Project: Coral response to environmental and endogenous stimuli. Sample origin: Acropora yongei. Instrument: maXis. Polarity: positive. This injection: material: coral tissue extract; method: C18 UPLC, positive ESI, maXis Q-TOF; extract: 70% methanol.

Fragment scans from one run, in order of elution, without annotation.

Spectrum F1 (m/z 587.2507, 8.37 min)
```text
(496.1934 967)
(487.7755 884)
(455.2272 867)
(447.8183 1000)
(405.2180 867)
(337.2503 867)
(331.9173 884)
(289.1399 950)
(179.0605 867)
(158.9585 834)
```

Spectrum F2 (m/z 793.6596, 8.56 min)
```text
(435.3290 77)
(421.9217 69)
(391.1342 75)
(384.3079 65)
(383.3055 156)
(382.3038 158)
(381.2997 1000)
(379.2411 115)
(319.8727 81)
(226.9446 122)
```

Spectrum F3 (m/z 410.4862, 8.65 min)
```text
(408.2802 926)
(350.1668 791)
(347.2495 866)
(282.1437 776)
(243.9025 747)
(173.0767 955)
(158.1840 776)
(151.0378 866)
(123.1143 941)
(107.9669 1000)
```

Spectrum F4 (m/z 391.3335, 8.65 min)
```text
(303.2328 188)
(265.1031 161)
(194.9395 173)
(193.1558 161)
(193.0988 167)
(180.1447 176)
(179.1411 1000)
(167.0325 167)
(133.1152 173)
(123.0801 173)
```

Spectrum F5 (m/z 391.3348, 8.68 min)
```text
(317.2958 164)
(290.2880 150)
(226.9456 188)
(179.1412 1000)
(177.1295 251)
(155.1412 136)
(137.1335 136)
(123.0793 491)
(119.0879 129)
(109.0980 160)
```

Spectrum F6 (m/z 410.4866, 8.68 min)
```text
(269.1557 290)
(231.1304 146)
(227.1465 181)
(215.1041 135)
(203.1063 335)
(189.0888 1000)
(186.2224 195)
(158.1013 135)
(149.1344 273)
(137.1340 193)
```

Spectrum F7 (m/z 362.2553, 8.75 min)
```text
(345.1254 843)
(322.7943 814)
(293.1444 657)
(276.1300 714)
(230.0632 614)
(204.9037 1000)
(158.9674 600)
(149.0203 886)
(140.9852 900)
(123.0386 714)
```

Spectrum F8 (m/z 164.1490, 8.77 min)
```text
(149.1183 382)
(148.1137 226)
(146.0922 140)
(136.1067 158)
(135.1031 1000)
(134.0957 448)
(122.0888 104)
(120.0814 283)
(108.0831 145)
(107.0765 143)
```

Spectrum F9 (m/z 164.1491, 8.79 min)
```text
(149.1163 242)
(148.1146 228)
(146.0896 86)
(136.1057 86)
(135.1044 795)
(134.0938 1000)
(133.0842 98)
(121.0886 163)
(120.0805 98)
(91.0534 114)
```

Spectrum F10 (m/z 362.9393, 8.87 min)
```text
(353.2531 251)
(348.1732 288)
(345.2468 267)
(263.1558 251)
(248.8723 283)
(219.1407 267)
(158.9612 1000)
(149.0557 225)
(149.0266 236)
(137.0519 220)
```

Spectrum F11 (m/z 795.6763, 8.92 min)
```text
(772.7403 137)
(516.1188 158)
(456.4781 183)
(456.3208 145)
(450.3124 156)
(381.2934 232)
(367.3173 1000)
(365.3029 336)
(363.2710 137)
(342.2257 156)
```

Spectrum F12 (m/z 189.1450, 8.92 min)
```text
(174.1211 182)
(173.1115 195)
(149.1219 668)
(148.1121 185)
(135.1008 370)
(134.0957 1000)
(119.0732 154)
(116.0501 164)
(108.9041 171)
(105.0692 151)
```

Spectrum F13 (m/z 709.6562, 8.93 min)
```text
(482.7911 21)
(368.3207 300)
(367.3177 1000)
(366.7793 27)
(366.3055 173)
(365.3014 673)
(300.8743 23)
(226.9503 23)
(192.9470 23)
(158.9644 36)
```

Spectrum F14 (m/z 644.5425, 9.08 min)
```text
(626.4974 113)
(520.4987 134)
(519.4973 542)
(518.4927 1000)
(501.4868 371)
(500.4825 460)
(460.8421 118)
(263.2519 154)
(262.2523 447)
(138.0351 126)
```

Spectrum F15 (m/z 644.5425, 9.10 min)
```text
(519.4910 464)
(518.4899 1000)
(501.4835 357)
(500.4769 990)
(387.2616 139)
(263.2563 159)
(262.2554 446)
(226.9488 153)
(202.0613 139)
(137.1313 143)
```

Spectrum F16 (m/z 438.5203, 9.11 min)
```text
(377.2387 800)
(351.2068 1000)
(307.1059 855)
(270.3164 836)
(222.9164 745)
(214.2574 964)
(200.9539 873)
(158.9610 836)
(153.0501 891)
(141.9529 818)
```

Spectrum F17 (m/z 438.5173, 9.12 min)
```text
(379.1624 570)
(376.1612 710)
(313.1165 605)
(242.2887 1000)
(231.0779 686)
(214.2604 663)
(171.0979 605)
(143.1053 721)
(133.0809 605)
(107.9650 605)
```

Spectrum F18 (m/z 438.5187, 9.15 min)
```text
(436.2408 917)
(402.3107 917)
(393.3517 834)
(385.8333 733)
(365.1951 1000)
(349.2068 700)
(240.9279 683)
(233.1152 750)
(203.0242 867)
(186.8912 717)
```

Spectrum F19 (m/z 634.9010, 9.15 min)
```text
(632.4603 203)
(435.2769 189)
(296.8727 199)
(278.2097 189)
(263.2110 186)
(242.9268 213)
(226.9509 1000)
(216.9282 216)
(158.9670 260)
(90.9775 182)
```

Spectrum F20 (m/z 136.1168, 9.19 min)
```text
(134.0946 96)
(132.0933 65)
(122.0916 236)
(121.0877 1000)
(120.0797 423)
(106.0632 195)
(105.0553 60)
(104.0473 91)
(94.0664 67)
(91.0496 93)
```

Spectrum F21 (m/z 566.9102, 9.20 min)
```text
(423.2419 193)
(394.2921 162)
(298.8652 140)
(293.1710 147)
(236.9322 175)
(227.9544 155)
(226.9532 1000)
(200.9580 140)
(159.9667 142)
(158.9616 230)
```

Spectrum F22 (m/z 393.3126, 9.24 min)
```text
(391.3424 174)
(295.1068 156)
(284.9093 192)
(281.1747 328)
(225.9102 171)
(151.0260 159)
(150.0282 360)
(149.0243 1000)
(148.9154 159)
(121.0312 168)
```

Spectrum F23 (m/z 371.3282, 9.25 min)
```text
(316.0716 128)
(294.7787 128)
(227.0513 189)
(187.1068 142)
(147.0631 465)
(130.0702 134)
(129.0524 613)
(111.0441 907)
(102.0635 142)
(101.0583 1000)
```

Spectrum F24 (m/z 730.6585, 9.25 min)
```text
(544.8837 62)
(420.8998 70)
(396.7705 95)
(395.3093 71)
(394.3037 339)
(393.2973 1000)
(261.1108 63)
(257.1320 68)
(226.9570 80)
(200.9995 67)
```

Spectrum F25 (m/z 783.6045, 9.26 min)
```text
(415.2671 26)
(414.2693 102)
(413.2625 443)
(395.3048 30)
(394.2972 252)
(393.2983 1000)
(379.9263 33)
(340.2321 22)
(242.9310 30)
(226.9439 33)
```

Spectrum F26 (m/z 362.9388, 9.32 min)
```text
(319.1110 242)
(304.2500 228)
(271.0833 237)
(263.2408 219)
(226.9511 1000)
(202.1155 265)
(189.0910 251)
(170.9707 233)
(158.9637 932)
(66.9415 274)
```

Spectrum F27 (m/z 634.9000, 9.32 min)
```text
(631.5515 160)
(337.3608 188)
(335.1165 197)
(307.1555 172)
(265.1091 194)
(249.1465 163)
(226.9502 1000)
(216.9170 182)
(158.9606 406)
(140.9591 234)
```

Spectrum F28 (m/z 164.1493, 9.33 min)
```text
(149.1169 220)
(148.1105 183)
(147.0965 100)
(135.1348 90)
(135.1032 1000)
(134.0968 826)
(124.0735 80)
(121.0874 106)
(120.0801 363)
(118.0620 86)
```

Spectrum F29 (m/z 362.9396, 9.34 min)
```text
(360.3472 440)
(307.2280 353)
(269.2998 405)
(240.0546 345)
(226.9518 750)
(193.0879 759)
(158.9656 1000)
(144.9324 353)
(111.1227 414)
(104.9730 379)
```

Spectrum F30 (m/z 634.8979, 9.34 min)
```text
(633.3918 162)
(388.3080 204)
(373.8333 168)
(362.9397 162)
(294.9356 255)
(280.9018 314)
(226.9508 1000)
(200.9454 246)
(158.9668 485)
(156.9799 182)
```

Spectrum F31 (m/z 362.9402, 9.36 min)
```text
(361.2506 277)
(305.0935 288)
(297.3532 234)
(251.1195 223)
(249.1021 217)
(226.9498 1000)
(195.0620 256)
(179.1458 283)
(164.0904 250)
(158.9644 272)
```

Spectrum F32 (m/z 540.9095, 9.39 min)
```text
(475.3297 98)
(383.2543 128)
(323.1334 114)
(263.1242 128)
(262.0793 112)
(252.8763 133)
(200.9513 1000)
(198.1260 101)
(184.8863 149)
(111.0620 98)
```

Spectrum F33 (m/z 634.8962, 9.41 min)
```text
(430.9070 171)
(393.2892 223)
(363.9217 200)
(320.1309 207)
(226.9500 1000)
(202.9899 177)
(200.9451 305)
(158.9610 406)
(150.9251 174)
(133.1013 193)
```

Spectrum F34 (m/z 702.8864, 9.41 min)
```text
(574.8608 147)
(434.8405 167)
(430.9078 129)
(393.2963 132)
(347.1898 139)
(294.9354 236)
(226.9492 1000)
(159.9710 132)
(158.9657 142)
(129.9811 154)
```

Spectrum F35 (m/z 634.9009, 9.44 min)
```text
(632.3238 164)
(631.2833 170)
(430.9105 279)
(409.2612 173)
(385.8715 208)
(362.9263 267)
(294.9361 299)
(277.1744 179)
(267.1252 185)
(226.9495 1000)
```

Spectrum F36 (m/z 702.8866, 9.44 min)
```text
(498.9045 188)
(393.2995 276)
(362.9244 458)
(335.2533 179)
(294.9352 422)
(255.2067 338)
(227.9551 175)
(226.9506 1000)
(174.1383 179)
(158.9581 185)
```

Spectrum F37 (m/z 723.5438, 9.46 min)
```text
(601.4050 797)
(492.9314 848)
(362.9167 780)
(352.1920 865)
(336.0780 780)
(254.8831 830)
(252.1864 1000)
(226.9491 983)
(193.1071 983)
(162.0496 983)
```

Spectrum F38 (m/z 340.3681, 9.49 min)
```text
(326.1702 566)
(267.1193 627)
(264.8084 723)
(257.2557 699)
(256.2767 639)
(226.2418 578)
(201.9821 1000)
(142.1237 711)
(141.0557 554)
(135.0511 627)
```

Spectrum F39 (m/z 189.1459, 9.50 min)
```text
(174.1212 241)
(173.1108 149)
(158.0940 137)
(150.1204 193)
(149.1184 571)
(148.1074 178)
(135.1066 254)
(134.0963 1000)
(128.9622 129)
(91.0838 163)
```

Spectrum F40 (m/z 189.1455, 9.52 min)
```text
(174.1148 322)
(173.1054 175)
(149.1196 1000)
(148.1120 160)
(145.0808 172)
(135.0972 169)
(134.0959 367)
(128.9576 157)
(118.9641 328)
(106.0625 190)
```

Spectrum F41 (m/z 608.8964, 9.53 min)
```text
(454.7512 185)
(336.9231 252)
(318.1613 209)
(283.2646 182)
(278.2493 189)
(269.9400 249)
(252.8756 212)
(226.9497 229)
(200.9523 1000)
(135.0051 232)
```

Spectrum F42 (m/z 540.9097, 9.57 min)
```text
(539.3884 170)
(538.5889 163)
(407.2752 201)
(357.2216 212)
(269.8516 163)
(228.9572 191)
(226.9517 163)
(200.9516 1000)
(185.1132 163)
(158.9633 167)
```

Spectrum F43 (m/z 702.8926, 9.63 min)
```text
(430.9208 155)
(393.2999 123)
(375.2616 145)
(336.9319 133)
(294.9452 183)
(227.9523 153)
(226.9496 1000)
(209.0801 119)
(193.0793 125)
(158.9617 179)
```

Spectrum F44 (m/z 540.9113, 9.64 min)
```text
(441.3785 144)
(422.8623 230)
(265.9733 144)
(237.1167 165)
(200.9513 1000)
(160.9651 154)
(158.9691 157)
(135.0007 291)
(129.9840 139)
(121.0992 202)
```

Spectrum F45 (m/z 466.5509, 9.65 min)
```text
(437.6901 696)
(433.2257 725)
(303.2029 725)
(295.3156 783)
(293.1479 884)
(284.8155 812)
(242.2922 696)
(221.1113 1000)
(129.9863 739)
(107.9674 768)
```

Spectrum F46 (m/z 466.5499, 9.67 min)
```text
(464.3607 723)
(402.8191 521)
(394.0125 713)
(297.3093 511)
(293.1648 500)
(242.2849 564)
(226.9496 500)
(219.1004 585)
(174.0763 639)
(158.9632 1000)
```

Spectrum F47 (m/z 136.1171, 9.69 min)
```text
(134.0971 122)
(123.0911 60)
(122.0905 131)
(121.0875 1000)
(120.0793 357)
(106.0633 294)
(104.0511 33)
(96.0872 33)
(94.0679 45)
(93.0718 35)
```

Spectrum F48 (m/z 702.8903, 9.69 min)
```text
(447.3505 146)
(389.1316 156)
(362.9307 276)
(362.8468 144)
(337.2683 170)
(280.8915 233)
(226.9531 1000)
(209.1148 149)
(177.1640 151)
(158.9619 218)
```

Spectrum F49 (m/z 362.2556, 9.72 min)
```text
(307.1167 360)
(293.1676 327)
(230.0573 320)
(184.8808 394)
(179.1410 667)
(158.9628 1000)
(123.9362 353)
(123.0825 407)
(104.9669 353)
(90.9767 394)
```

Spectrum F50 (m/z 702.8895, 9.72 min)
```text
(701.0054 118)
(421.8878 105)
(362.9232 129)
(302.0769 96)
(294.9386 136)
(227.9478 94)
(226.9500 1000)
(191.8621 99)
(159.9689 138)
(90.9776 110)
```

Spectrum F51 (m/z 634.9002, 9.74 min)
```text
(489.4002 91)
(446.9272 89)
(362.8497 114)
(276.2655 91)
(272.9248 106)
(226.9513 1000)
(218.9149 89)
(200.9530 96)
(158.9644 237)
(123.9431 92)
```

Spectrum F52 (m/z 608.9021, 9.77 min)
```text
(606.7235 233)
(606.6058 147)
(605.4056 227)
(473.2932 205)
(404.9146 150)
(338.8392 141)
(336.9295 299)
(270.9800 197)
(200.9539 1000)
(158.9619 186)
```

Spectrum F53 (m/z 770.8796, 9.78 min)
```text
(430.9164 338)
(362.9272 324)
(307.2148 157)
(294.9383 192)
(268.9739 165)
(226.9520 1000)
(185.0029 168)
(158.9840 173)
(158.9642 311)
(135.0537 195)
```

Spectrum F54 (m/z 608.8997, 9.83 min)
```text
(606.9101 98)
(421.1817 101)
(362.9217 109)
(336.9326 265)
(226.9511 155)
(209.0465 84)
(200.9530 1000)
(173.0799 98)
(158.9618 167)
(107.9632 103)
```

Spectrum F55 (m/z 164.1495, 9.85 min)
```text
(149.1194 428)
(148.1111 162)
(146.0955 105)
(136.1065 223)
(135.1042 1000)
(134.0960 854)
(131.0706 115)
(121.0836 128)
(120.0809 230)
(108.0874 75)
```

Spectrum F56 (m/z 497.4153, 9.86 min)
```text
(495.2193 139)
(295.0176 131)
(265.1101 129)
(247.9164 126)
(227.9486 131)
(226.9524 619)
(203.0274 158)
(158.9630 1000)
(133.1063 121)
(90.9737 145)
```

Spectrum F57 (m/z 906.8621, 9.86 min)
```text
(634.8584 153)
(632.3613 180)
(587.8568 178)
(498.8971 369)
(431.9169 148)
(430.9134 612)
(362.9264 623)
(295.9447 161)
(265.9630 169)
(226.9513 1000)
```

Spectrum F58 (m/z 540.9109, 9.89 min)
```text
(486.4016 172)
(336.9440 184)
(266.9670 190)
(234.0830 175)
(226.9507 233)
(201.9598 169)
(200.9530 1000)
(158.9603 248)
(142.9484 163)
(135.0005 270)
```

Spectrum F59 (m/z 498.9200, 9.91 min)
```text
(497.3950 249)
(496.2975 62)
(338.1661 81)
(227.9566 65)
(226.9530 409)
(177.9790 64)
(173.0801 68)
(159.9681 75)
(158.9642 1000)
(123.0409 70)
```

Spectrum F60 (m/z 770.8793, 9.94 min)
```text
(500.8909 152)
(435.8300 196)
(430.9162 395)
(362.9293 289)
(307.1656 152)
(294.9420 178)
(287.1673 158)
(226.9505 1000)
(123.0472 171)
(106.9521 183)
```

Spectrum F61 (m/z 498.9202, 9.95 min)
```text
(497.2771 115)
(496.5374 212)
(358.3562 115)
(345.1807 129)
(322.8621 122)
(298.9243 108)
(226.9531 853)
(158.9637 1000)
(107.9673 122)
(90.9729 129)
```

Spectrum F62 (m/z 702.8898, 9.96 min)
```text
(586.8736 137)
(430.8329 154)
(362.9230 352)
(296.9482 150)
(294.9367 206)
(243.9406 133)
(226.9522 1000)
(200.9634 135)
(158.9626 181)
(150.1249 129)
```

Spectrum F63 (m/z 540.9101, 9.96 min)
```text
(538.3116 140)
(455.2030 150)
(389.1920 157)
(349.1862 162)
(268.9447 147)
(226.9537 150)
(201.9572 135)
(200.9525 1000)
(158.9671 225)
(135.0029 280)
```

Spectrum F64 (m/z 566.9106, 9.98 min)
```text
(362.9343 112)
(342.8600 110)
(294.8618 114)
(284.3026 170)
(283.2767 122)
(279.1717 101)
(227.9592 99)
(226.9526 1000)
(159.9672 103)
(158.9639 956)
```

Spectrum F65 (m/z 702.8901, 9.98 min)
```text
(479.2059 94)
(430.9166 187)
(362.9283 248)
(353.9182 96)
(294.9456 142)
(294.8686 98)
(226.9520 1000)
(200.9494 114)
(158.9636 290)
(107.9656 98)
```

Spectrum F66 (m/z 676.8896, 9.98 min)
```text
(540.8796 148)
(481.2208 135)
(473.4118 133)
(472.9052 166)
(406.9582 139)
(404.9194 353)
(336.9265 1000)
(311.1422 150)
(226.9512 297)
(200.9514 330)
```

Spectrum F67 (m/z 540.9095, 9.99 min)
```text
(340.1752 156)
(336.9235 147)
(265.0984 150)
(263.0932 147)
(252.8833 165)
(237.1081 144)
(226.9553 144)
(203.0340 144)
(200.9543 1000)
(163.9435 144)
```

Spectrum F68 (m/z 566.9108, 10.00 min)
```text
(362.8586 103)
(360.3328 122)
(347.1800 99)
(294.9367 156)
(227.9547 205)
(226.9517 1000)
(208.1409 104)
(198.9534 106)
(158.9639 414)
(90.9758 89)
```

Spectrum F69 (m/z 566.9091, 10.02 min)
```text
(295.9347 107)
(294.9443 95)
(243.9375 87)
(228.9608 88)
(226.9511 1000)
(225.8863 101)
(193.0939 95)
(158.9638 429)
(111.1187 96)
(90.9777 96)
```

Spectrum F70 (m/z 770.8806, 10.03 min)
```text
(430.9130 388)
(362.9280 478)
(350.1642 137)
(336.9240 145)
(310.9375 134)
(294.9382 218)
(262.1731 143)
(243.9375 251)
(226.9519 1000)
(158.9631 143)
```

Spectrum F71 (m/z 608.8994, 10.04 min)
```text
(608.8970 124)
(488.8584 95)
(336.9310 235)
(269.9507 101)
(226.9536 172)
(210.0028 90)
(200.9509 1000)
(191.0665 95)
(174.9595 87)
(129.9873 101)
```

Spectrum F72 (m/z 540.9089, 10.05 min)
```text
(356.7717 189)
(338.1690 169)
(336.9444 180)
(231.0874 189)
(200.9527 1000)
(198.9984 215)
(159.9591 172)
(135.0016 230)
(132.9860 163)
(129.9816 166)
```

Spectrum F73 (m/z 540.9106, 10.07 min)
```text
(539.2570 127)
(538.2869 164)
(350.1483 137)
(294.8496 142)
(279.1566 130)
(243.9430 152)
(226.9530 243)
(202.9590 150)
(200.9503 1000)
(135.0048 228)
```

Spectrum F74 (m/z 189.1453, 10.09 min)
```text
(174.1223 98)
(159.0946 129)
(151.1284 127)
(150.1225 140)
(149.1193 1000)
(146.0866 100)
(135.0992 305)
(134.0960 847)
(132.0795 123)
(117.9722 98)
```

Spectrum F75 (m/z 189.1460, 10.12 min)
```text
(174.1152 302)
(160.1044 150)
(158.0984 105)
(157.0891 173)
(150.1274 140)
(149.1191 853)
(148.1124 122)
(134.0973 1000)
(130.9606 122)
(101.9563 107)
```

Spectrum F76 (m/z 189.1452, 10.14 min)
```text
(175.1111 115)
(173.1127 125)
(162.1279 119)
(150.1190 112)
(149.1193 504)
(148.1092 281)
(134.0953 1000)
(106.0662 140)
(104.0468 117)
(91.0549 127)
```

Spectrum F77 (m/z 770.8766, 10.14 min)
```text
(616.8398 163)
(498.8991 192)
(488.8816 210)
(431.9019 178)
(427.2451 168)
(362.9281 567)
(294.9347 234)
(226.9494 1000)
(200.9516 197)
(158.9653 236)
```

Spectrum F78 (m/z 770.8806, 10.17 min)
```text
(707.5070 162)
(701.6434 156)
(430.9076 472)
(428.9151 191)
(362.9278 510)
(294.9420 478)
(293.1882 186)
(282.9672 177)
(226.9533 1000)
(158.9648 177)
```

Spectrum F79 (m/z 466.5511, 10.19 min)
```text
(361.2664 512)
(347.1873 480)
(279.1206 464)
(270.9684 472)
(243.0584 488)
(200.9514 744)
(196.9820 504)
(158.9713 544)
(135.0074 752)
(129.9829 1000)
```

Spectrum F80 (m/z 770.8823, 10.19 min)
```text
(587.5048 115)
(430.9187 144)
(362.9274 378)
(336.9147 109)
(294.9414 257)
(243.9391 154)
(226.9522 1000)
(200.9499 107)
(197.0882 121)
(158.9618 242)
```

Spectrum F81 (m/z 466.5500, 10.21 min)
```text
(464.3254 726)
(464.1532 790)
(379.2201 823)
(357.1441 1000)
(316.1413 710)
(296.2180 919)
(261.1035 726)
(261.0746 710)
(231.1019 677)
(226.9516 887)
```

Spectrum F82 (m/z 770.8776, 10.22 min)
```text
(523.2803 159)
(438.1881 195)
(430.9124 167)
(424.2490 154)
(362.9254 449)
(294.9380 459)
(285.1133 156)
(243.9371 344)
(226.9516 1000)
(198.0780 159)
```

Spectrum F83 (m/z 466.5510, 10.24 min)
```text
(460.5240 707)
(450.1749 1000)
(385.1803 827)
(312.8764 640)
(261.0743 774)
(233.1028 707)
(230.9232 627)
(217.0862 774)
(188.9289 654)
(135.0046 640)
```

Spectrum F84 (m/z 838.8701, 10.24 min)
```text
(498.9009 196)
(430.9102 528)
(416.9876 154)
(362.9258 489)
(298.9264 159)
(294.9455 284)
(227.9539 318)
(226.9500 1000)
(200.9479 254)
(158.9633 154)
```

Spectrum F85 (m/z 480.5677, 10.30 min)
```text
(401.2630 986)
(309.1681 772)
(278.1245 943)
(274.1098 929)
(249.1091 758)
(200.9563 1000)
(195.0987 758)
(175.9536 700)
(158.9565 743)
(96.0740 786)
```

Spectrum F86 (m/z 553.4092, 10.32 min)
```text
(550.6490 214)
(493.5605 230)
(492.5397 214)
(315.1818 651)
(314.1824 627)
(313.1795 1000)
(226.9483 373)
(216.9318 214)
(200.9431 222)
(107.9631 266)
```

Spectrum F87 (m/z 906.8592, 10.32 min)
```text
(566.8900 358)
(505.9105 152)
(500.9584 168)
(498.8996 209)
(430.9127 463)
(363.9270 152)
(362.9300 542)
(294.9355 154)
(226.9543 1000)
(158.9595 225)
```

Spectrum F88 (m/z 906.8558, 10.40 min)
```text
(660.7522 172)
(566.8888 268)
(499.9015 167)
(498.9016 510)
(430.9118 438)
(362.9286 537)
(294.9371 219)
(231.0715 193)
(226.9506 1000)
(158.9676 216)
```

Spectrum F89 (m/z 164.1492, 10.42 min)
```text
(149.1193 240)
(148.1116 188)
(146.0965 46)
(136.1062 95)
(135.1029 1000)
(134.0953 521)
(121.0856 94)
(120.0805 152)
(107.0774 48)
(106.0652 106)
```

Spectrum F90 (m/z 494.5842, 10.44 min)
```text
(453.3686 868)
(422.2138 691)
(417.2884 1000)
(381.7858 809)
(335.1808 750)
(270.3095 706)
(224.9531 691)
(214.1551 927)
(150.1288 750)
(90.9792 824)
```

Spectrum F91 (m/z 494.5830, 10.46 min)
```text
(338.8567 703)
(313.1620 567)
(301.1365 541)
(276.2216 541)
(270.3099 811)
(237.1128 648)
(217.0989 1000)
(184.8888 703)
(158.9634 595)
(111.1185 784)
```

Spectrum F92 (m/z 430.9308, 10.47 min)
```text
(389.2104 143)
(322.3035 117)
(273.1805 112)
(226.9496 746)
(198.9922 120)
(158.9641 1000)
(150.1318 156)
(142.9601 146)
(90.9733 304)
(50.8993 143)
```

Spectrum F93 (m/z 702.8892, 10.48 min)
```text
(699.6459 118)
(430.9144 166)
(408.8999 100)
(362.9261 119)
(359.2637 104)
(311.0209 104)
(294.9390 259)
(291.1569 96)
(227.9554 137)
(226.9507 1000)
```

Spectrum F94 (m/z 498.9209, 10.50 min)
```text
(385.1791 133)
(263.1157 128)
(228.9633 175)
(226.9519 867)
(159.9747 139)
(158.9642 1000)
(149.0543 122)
(128.9517 135)
(123.0124 144)
(90.9784 155)
```

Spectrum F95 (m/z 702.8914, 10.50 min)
```text
(657.7928 108)
(427.9778 110)
(362.9264 292)
(294.9413 353)
(251.2470 117)
(227.9584 101)
(227.0010 113)
(226.9521 1000)
(158.9636 291)
(157.1055 125)
```

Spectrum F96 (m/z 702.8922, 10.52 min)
```text
(598.4023 114)
(579.9352 101)
(362.9295 268)
(348.0799 91)
(294.9451 449)
(280.9039 119)
(243.9387 91)
(226.9523 1000)
(177.0913 124)
(158.9660 281)
```

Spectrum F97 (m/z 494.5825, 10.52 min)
```text
(459.2735 766)
(357.1647 968)
(294.9510 734)
(283.1465 734)
(270.3054 906)
(256.2628 1000)
(237.1024 843)
(205.0413 953)
(133.9742 781)
(117.9579 797)
```

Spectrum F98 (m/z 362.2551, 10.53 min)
```text
(360.3802 261)
(360.3310 247)
(268.3099 242)
(240.0603 318)
(230.0619 436)
(228.0311 265)
(226.9544 237)
(217.1087 251)
(158.9641 1000)
(150.1305 289)
```

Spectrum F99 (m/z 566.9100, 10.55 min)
```text
(532.3623 59)
(339.1580 70)
(311.1551 77)
(310.3182 76)
(294.9404 73)
(265.9666 75)
(227.9521 75)
(226.9505 1000)
(200.9459 120)
(158.9642 383)
```

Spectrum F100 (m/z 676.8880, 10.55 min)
```text
(560.7835 190)
(417.2454 165)
(404.9120 163)
(369.9044 163)
(336.9288 298)
(282.0912 203)
(226.9493 461)
(215.1211 163)
(201.9571 179)
(200.9523 1000)
```
